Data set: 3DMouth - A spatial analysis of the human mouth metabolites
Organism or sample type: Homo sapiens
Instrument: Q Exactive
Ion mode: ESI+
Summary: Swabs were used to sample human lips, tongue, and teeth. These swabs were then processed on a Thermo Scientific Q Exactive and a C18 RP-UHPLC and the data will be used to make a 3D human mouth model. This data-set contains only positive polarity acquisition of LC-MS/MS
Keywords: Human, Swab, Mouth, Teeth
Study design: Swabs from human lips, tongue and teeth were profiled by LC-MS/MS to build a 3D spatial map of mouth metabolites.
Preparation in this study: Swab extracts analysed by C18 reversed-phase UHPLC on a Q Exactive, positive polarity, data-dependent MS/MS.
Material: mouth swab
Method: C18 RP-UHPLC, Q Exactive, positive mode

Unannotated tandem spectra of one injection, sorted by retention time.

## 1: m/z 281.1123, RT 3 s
     mass/charge    rel. int. (%)
        219.0761              100
        237.0866               42
        107.0718               31
         89.0602               30
        193.0971               30
        175.0501               17
        220.0800               13
        147.0554               10
        238.0940                8
        149.0726                6
        150.0286                6
        193.0631                6
        149.0246                3

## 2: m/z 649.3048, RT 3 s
     mass/charge    rel. int. (%)
        155.0701              100
        217.1103               26
        649.3043               21
        173.0833               19
        111.0455               11
         83.0503                5
        156.0753                4
        127.0763                3
        218.1137                3
        587.3629                3
        510.4015                3
        161.9324                2
        588.2169                2
        303.3765                2

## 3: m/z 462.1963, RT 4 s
     mass/charge    rel. int. (%)
        155.0721              100
        431.1898               62
         99.0443               26
        215.0942               22
        432.2020               18
        111.0456               17
        129.0555               12
        156.0752                6
        173.0826                5
         83.0500                5
        243.1250                4
        387.1689                4
        101.0614                4
        173.8513                3

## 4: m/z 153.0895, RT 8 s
     mass/charge    rel. int. (%)
        110.0715              100
        126.0423               13
        111.0806               12
        153.0902                4
        124.0870                4
         83.0617                3
         94.0530                3

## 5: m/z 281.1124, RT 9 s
     mass/charge    rel. int. (%)
        219.0761              100
        237.0865               39
        107.0718               31
         89.0601               29
        193.0970               26
        175.0500               16
        220.0796               13
        147.0555                8
        149.0730                6
        149.0251                5
        150.0284                5
        193.0633                5
        238.0939                5
        194.1027                5

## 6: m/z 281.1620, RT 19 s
     mass/charge    rel. int. (%)
        245.1854              100
        114.0914               46
        246.1887               14
        158.1173               12
        115.0948                3

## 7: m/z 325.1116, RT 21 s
     mass/charge    rel. int. (%)
        245.1856              100
        114.0915               44
        158.1174               12
        246.1889               10

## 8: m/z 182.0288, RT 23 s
     mass/charge    rel. int. (%)
        159.0129              100
        113.9638               26
        131.9740               19
        130.9818               18
        116.9662               17
        144.9973               14
        160.0134               11
        159.9689               10
        156.9972                7
        141.9584                4
        161.0090                4
        158.0166                4
         90.9480                4
        175.0078                3

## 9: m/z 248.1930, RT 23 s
     mass/charge    rel. int. (%)
        118.0863              100
        114.0915               89
        115.0948               71
        116.0983               35
        160.1252               24
        248.1935               24
        159.1212               12
        132.1035               11
         84.9611               10
        158.1175                8
        129.0555                3
        225.0450                3
        111.0452                3
        117.1001                3

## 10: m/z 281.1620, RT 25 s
     mass/charge    rel. int. (%)
        245.1855              100
        114.0915               48
        219.0762               20
        246.1891               14
        158.1175               11
        237.0905                9
         89.0611                9
        258.9013                9
        107.0718                7
        193.0974                6
        175.0526                4
        220.0825                3
        220.9249                3
        245.1509                3

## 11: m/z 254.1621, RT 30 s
     mass/charge    rel. int. (%)
        192.0766              100
        209.1064               94
        149.0727               22
        103.0757               18
         89.0602               18
        219.1128               13
        193.0823               12
        193.0994               11
        213.9255               11
        236.1429               11
         87.0455               10
        210.1096                9
        175.0894                8
        133.0876                8

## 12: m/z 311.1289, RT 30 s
     mass/charge    rel. int. (%)
        311.1287              100
        205.0394               34
        207.0410               13
         87.0454                5
        103.0762                4
        206.0443                2
        215.2411                1
        182.0732                1
